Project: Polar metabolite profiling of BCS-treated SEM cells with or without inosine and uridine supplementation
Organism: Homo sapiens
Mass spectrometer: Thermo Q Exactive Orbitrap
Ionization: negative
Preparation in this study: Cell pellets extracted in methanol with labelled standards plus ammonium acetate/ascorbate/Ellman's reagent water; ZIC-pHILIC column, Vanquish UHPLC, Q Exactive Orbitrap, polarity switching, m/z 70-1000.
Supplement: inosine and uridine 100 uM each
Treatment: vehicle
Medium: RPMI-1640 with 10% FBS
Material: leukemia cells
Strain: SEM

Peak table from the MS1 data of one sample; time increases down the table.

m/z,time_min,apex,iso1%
367.971,2.93,4.6e5,-
108.977,2.93,3.5e5,-
184.969,2.93,3.3e5,-
260.923,2.93,3.2e5,-
461.907,2.93,3.1e5,-
170.959,2.95,1.6e6,-
340.954,2.95,8.9e5,-
94.996,2.95,5.8e5,-
106.737,2.95,4.4e5,-
184.953,2.95,3.8e5,-
427.167,2.95,3.5e5,-
152.997,2.95,3.4e5,-
167.959,2.95,2.6e5,-
294.960,2.97,1.5e6,17
430.928,2.97,1.3e6,-
274.984,2.97,9.5e5,22
384.943,2.97,4.0e5,-
144.960,2.97,3.6e5,-
110.026,2.97,3.1e5,-
157.963,2.97,2.7e5,-
106.996,2.99,9.0e5,-
190.971,2.99,8.9e5,-
152.973,2.99,8.6e5,-
128.037,2.99,8.2e5,-
152.984,2.99,7.4e5,-
111.010,2.99,4.2e5,-
126.991,2.99,4.0e5,-
212.966,3.01,6.1e5,-
136.995,3.01,3.7e5,-
153.989,3.03,1.1e6,-
152.985,3.03,8.7e5,-
425.004,3.03,8.4e5,-
187.961,3.03,7.8e5,-
394.763,3.05,9.5e5,-
153.008,3.05,7.7e5,-
123.058,3.05,4.7e5,-
307.003,3.07,1.1e6,-
87.996,3.07,1.0e6,-
291.949,3.07,8.7e5,-
200.957,3.07,7.5e5,-
155.964,3.08,8.1e5,-
155.990,3.08,7.7e5,-
293.968,3.10,1.5e6,-
319.970,3.10,6.4e5,-
416.947,3.12,1.3e6,-
825.912,3.12,9.8e5,-
820.971,3.12,7.2e5,-
114.970,3.14,1.4e6,-
339.961,3.14,9.6e5,-
261.958,3.18,1.2e6,-
230.947,3.20,1.6e6,-
202.014,3.20,9.8e5,-
156.967,3.22,1.2e6,-
261.989,3.26,1.5e6,-
262.977,3.26,1.1e6,-
108.004,3.26,8.2e5,-
92.014,3.28,9.9e5,-
80.980,3.30,9.3e5,-
185.961,3.31,1.5e6,-
198.987,3.31,1.3e6,-
200.984,3.31,1.2e6,-
319.970,3.31,1.1e6,-
395.045,3.33,1.0e6,-
128.965,3.35,1.7e6,-
152.986,3.35,1.6e6,-
218.104,3.35,1.5e6,-
108.004,3.43,1.5e6,-
261.990,3.43,1.5e6,-
147.016,3.43,1.2e6,-
109.985,3.45,1.6e6,-
175.977,3.49,1.5e6,-
273.984,3.51,1.4e6,-
126.987,3.54,1.3e6,-
140.052,3.56,1.6e6,-
333.013,3.58,1.2e6,-
198.987,3.66,1.5e6,-
88.218,3.66,1.0e6,-
167.989,3.68,1.2e6,-
382.947,3.74,1.5e6,-
108.004,3.74,1.5e6,-
123.992,3.76,1.2e6,-
310.977,3.83,1.6e6,-
246.970,3.83,1.4e6,-
76.748,3.91,1.2e6,-
173.027,3.95,1.7e6,-
146.008,3.95,1.4e6,-
88.218,4.18,1.5e6,-
198.986,4.22,1.5e6,-
151.995,4.27,1.6e6,-
177.002,4.33,1.4e6,-
197.007,4.35,1.6e6,-
233.977,4.37,1.4e6,-
155.990,4.39,1.3e6,-
306.844,4.45,1.5e6,-
151.995,4.56,1.5e6,-
197.738,4.68,1.5e6,-
148.995,4.69,1.3e6,-
167.989,4.73,1.5e6,-
138.944,4.75,1.4e6,-
157.012,4.75,1.3e6,-
197.007,4.79,1.3e6,-
246.985,4.79,1.2e6,-
176.985,4.81,1.7e6,-
176.018,4.81,1.3e6,-
198.015,4.83,1.6e6,-
167.989,4.85,1.2e6,-
218.991,4.87,1.3e6,-
362.993,4.91,1.4e6,-
146.008,4.91,1.0e6,-
126.969,4.92,8.1e5,-
94.981,4.94,1.0e6,-
272.002,4.94,9.3e5,-
152.985,4.96,1.4e6,-
229.999,4.98,1.2e6,-
176.019,5.00,7.0e5,-
247.977,5.00,6.9e5,-
294.993,5.02,7.0e5,-
325.185,5.04,1.6e6,-
593.982,5.06,1.2e6,-
138.982,5.06,1.1e6,-
173.027,5.06,5.6e5,-
595.981,5.08,1.2e6,-
153.990,5.10,1.1e6,-
366.971,5.10,8.8e5,-
198.987,5.12,8.4e5,-
154.059,5.12,6.0e5,-
94.996,5.14,1.6e6,-
257.955,5.14,1.6e6,-
258.011,5.14,1.4e6,-
305.978,5.14,8.5e5,-
88.218,5.16,4.8e5,-
380.985,5.19,1.1e6,-
379.978,5.19,9.4e5,-
307.004,5.21,1.5e6,-
153.990,5.21,1.0e6,-
625.951,5.23,1.4e6,-
204.999,5.23,5.0e5,-
152.986,5.25,1.5e6,-
492.932,5.25,1.4e6,-
395.941,5.25,9.3e5,-
214.996,5.27,7.8e5,-
395.053,5.27,7.1e5,-
88.218,5.27,4.8e5,-
378.970,5.29,8.7e5,-
426.953,5.29,8.4e5,-
277.990,5.29,7.4e5,-
178.988,5.29,6.3e5,-
155.990,5.29,5.0e5,-
707.143,5.31,7.8e5,-
148.995,5.33,6.0e5,-
259.963,5.33,4.9e5,-
137.106,5.33,4.4e5,-
283.264,5.35,6.4e5,-
215.988,5.37,4.0e5,-
159.031,5.39,8.6e5,-
88.107,5.41,7.7e5,-
141.021,5.42,1.3e6,-
277.996,5.42,7.6e5,-
126.987,5.42,2.8e5,-
641.946,5.44,4.0e5,-
828.897,5.44,3.4e5,-
377.053,5.48,1.2e6,-
721.159,5.48,7.3e5,-
154.986,5.50,1.5e6,-
258.089,5.52,7.7e5,-
94.996,5.52,6.6e5,-
207.983,5.52,4.5e5,-
229.016,5.52,4.0e5,-
394.915,5.54,1.3e6,-
257.955,5.54,6.0e5,-
294.993,5.54,4.2e5,-
306.842,5.54,3.5e5,-
169.989,5.56,3.4e5,-
142.016,5.56,3.0e5,-
258.008,5.58,5.8e5,-
100.012,5.58,4.4e5,-
596.976,5.58,3.3e5,-
410.959,5.60,7.2e5,-
338.958,5.62,2.8e5,-
122.989,5.62,2.8e5,-
395.022,5.64,7.4e5,-
394.878,5.64,4.8e5,-
228.994,5.64,3.5e5,-
83.014,5.66,1.5e6,-
372.958,5.66,4.8e5,-
760.968,5.66,4.7e5,-
292.965,5.66,3.8e5,-
144.003,5.68,7.3e5,-
88.107,5.68,5.6e5,-
127.005,5.68,5.1e5,-
372.026,5.68,3.1e5,-
326.189,5.68,2.8e5,-
106.997,5.69,6.0e5,-
118.016,5.69,4.8e5,-
365.036,5.69,4.6e5,-
175.487,5.69,3.9e5,-
144.031,5.69,3.0e5,-
198.015,5.69,2.9e5,-
98.025,5.69,2.3e5,-
243.985,5.69,2.2e5,-
208.987,5.71,5.7e5,-
141.020,5.71,4.4e5,-
269.039,5.71,4.3e5,-
126.021,5.71,3.1e5,-
428.932,5.73,9.6e5,-
383.047,5.73,7.0e5,-
112.014,5.73,4.7e5,-
115.005,5.73,4.5e5,-
210.983,5.73,2.1e5,-
396.175,5.75,3.2e5,-
130.024,5.77,1.5e6,-
758.969,5.77,1.4e6,-
71.014,5.77,1.1e6,-
373.022,5.77,8.5e5,-
364.052,5.77,5.3e5,-
219.015,5.77,3.1e5,-
137.106,5.77,2.7e5,-
408.047,5.79,1.4e6,-
226.997,5.79,1.3e6,-
154.016,5.79,1.2e6,-
288.041,5.79,1.1e6,-
427.054,5.79,7.5e5,-
395.989,5.79,6.5e5,-
791.016,5.79,6.4e5,-
399.960,5.79,5.9e5,-
226.018,5.79,5.7e5,-
108.004,5.79,3.8e5,-
348.029,5.79,3.5e5,-
212.984,5.79,3.3e5,-
722.162,5.79,3.2e5,-
113.993,5.79,3.1e5,-
200.014,5.79,2.7e5,-
407.027,5.83,5.2e5,-
425.003,5.83,3.5e5,-
191.040,5.85,4.2e5,-
294.993,5.85,3.4e5,-
395.037,5.85,2.9e5,-
151.994,5.85,2.1e5,-
116.073,5.87,8.9e5,-
106.997,5.87,5.3e5,-
612.990,5.87,4.1e5,-
396.002,5.87,4.0e5,-
94.996,5.87,3.2e5,-
169.989,5.87,3.1e5,-
154.964,5.89,1.0e6,-
122.087,5.89,9.0e5,-
394.763,5.89,9.0e5,-
828.896,5.89,5.2e5,-
257.874,5.89,3.6e5,-
307.129,5.89,3.2e5,-
139.024,5.89,2.8e5,-
394.876,5.89,2.5e5,-
90.028,5.91,2.8e5,-
189.993,5.91,2.5e5,-
277.996,5.93,3.6e5,-
154.961,5.94,2.1e5,-
123.996,5.94,1.9e5,-
197.979,5.94,1.8e5,-
394.758,5.96,1.2e6,-
88.107,5.96,4.7e5,-
200.998,5.96,3.2e5,-
759.972,5.98,5.3e5,-
88.108,5.98,2.0e5,-
94.996,6.00,2.4e5,-
735.175,6.00,2.2e5,-
88.218,6.00,1.4e5,-
123.010,6.02,3.3e5,-
154.997,6.02,2.3e5,-
835.909,6.02,2.1e5,-
395.167,6.04,6.3e5,-
120.071,6.04,5.4e5,-
201.026,6.04,4.3e5,-
395.029,6.04,2.9e5,-
306.967,6.06,6.0e5,-
815.922,6.06,4.4e5,-
112.005,6.06,1.7e5,-
269.039,6.06,1.5e5,-
626.953,6.06,1.4e5,-
229.016,6.06,1.3e5,-
395.046,6.08,2.7e5,-
834.904,6.10,6.0e5,-
110.026,6.10,3.1e5,-
596.976,6.10,2.3e5,-
156.002,6.10,1.6e5,-
159.012,6.12,1.7e6,-
247.027,6.12,1.0e6,-
142.016,6.12,6.2e5,-
355.052,6.12,5.4e5,-
203.038,6.12,4.9e5,-
377.053,6.12,4.1e5,-
520.963,6.12,3.8e5,-
490.953,6.12,3.7e5,-
351.960,6.12,3.3e5,-
335.062,6.12,3.2e5,-
315.036,6.12,2.6e5,-
337.042,6.12,2.1e5,-
475.054,6.12,1.8e5,-
126.987,6.12,1.3e5,-
286.919,6.12,1.1e5,-
254.016,6.14,1.6e6,-
333.046,6.14,6.7e5,-
274.025,6.14,6.6e5,-
291.036,6.14,6.4e5,-
236.005,6.14,4.4e5,-
288.975,6.14,3.8e5,-
158.015,6.14,3.4e5,-
407.064,6.14,3.2e5,-
719.037,6.14,3.0e5,-
433.044,6.14,2.9e5,-
116.037,6.14,2.7e5,-
293.032,6.14,2.4e5,-
274.057,6.14,2.2e5,-
347.043,6.14,1.9e5,-
115.041,6.14,1.4e5,-
172.026,6.16,1.4e6,-
287.041,6.16,7.4e5,-
319.048,6.16,5.9e5,-
133.016,6.16,3.0e5,-
389.053,6.16,2.9e5,-
88.004,6.16,2.8e5,-
372.026,6.16,1.6e5,-
302.052,6.16,1.4e5,-
361.058,6.16,1.3e5,-
90.028,6.16,1.3e5,-
202.036,6.16,1.0e5,-
189.041,6.18,5.4e5,-
503.048,6.18,5.1e5,-
187.026,6.18,4.5e5,-
447.059,6.18,4.4e5,-
203.021,6.18,3.2e5,-
699.011,6.18,2.6e5,-
175.014,6.20,1.8e5,-
389.073,6.20,1.6e5,-
134.050,6.20,1.2e5,-
124.005,6.20,1.2e5,-
185.010,6.20,1.1e5,-
221.067,6.20,9.1e4,-
71.014,6.21,7.2e5,-
382.965,6.21,7.0e5,-
129.040,6.21,4.1e5,-
608.976,6.21,2.7e5,-
320.063,6.21,1.8e5,-
291.008,6.21,1.3e5,-
119.036,6.23,1.3e6,-
146.047,6.23,1.2e6,-
587.995,6.23,1.1e6,-
207.052,6.23,5.9e5,-
588.989,6.23,5.3e5,34
293.051,6.23,4.8e5,-
593.960,6.23,2.0e5,-
278.013,6.23,2.0e5,-
379.068,6.23,1.3e5,-
417.048,6.23,1.3e5,-
167.006,6.23,9.1e4,-
231.051,6.25,1.0e6,-
187.098,6.25,9.7e5,-
174.013,6.25,9.1e5,-
152.997,6.25,6.9e5,-
113.026,6.25,4.8e5,-
287.058,6.25,4.6e5,-
233.048,6.25,1.9e5,-
502.052,6.25,1.4e5,-
190.951,6.25,1.4e5,-
140.000,6.25,1.3e5,-
784.153,6.25,1.2e5,-
215.978,6.25,1.1e5,-
143.073,6.25,1.0e5,-
115.005,6.27,1.7e6,-
274.000,6.27,8.0e5,14
305.051,6.27,7.2e5,20
465.069,6.27,4.1e5,-
322.003,6.27,3.7e5,-
321.001,6.27,2.6e5,-
125.026,6.27,2.4e5,-
73.029,6.27,2.4e5,-
273.025,6.27,2.3e5,-
151.027,6.27,2.2e5,-
319.067,6.27,2.0e5,-
319.987,6.27,2.0e5,-
137.106,6.27,1.8e5,-
535.111,6.27,1.7e5,-
157.015,6.27,1.6e5,-
256.046,6.27,1.5e5,-
304.068,6.27,1.4e5,-
74.025,6.27,1.4e5,-
284.268,6.27,1.4e5,-
178.045,6.27,1.2e5,-
273.061,6.27,1.2e5,-
189.022,6.29,1.4e6,-
88.004,6.29,9.5e5,-
406.992,6.29,4.8e5,-
203.057,6.29,3.8e5,-
518.963,6.29,3.4e5,-
188.026,6.29,3.1e5,-
493.064,6.29,2.6e5,-
201.982,6.29,2.5e5,-
228.997,6.29,2.3e5,-
241.036,6.29,2.3e5,-
230.010,6.29,1.9e5,-
279.036,6.29,1.8e5,-
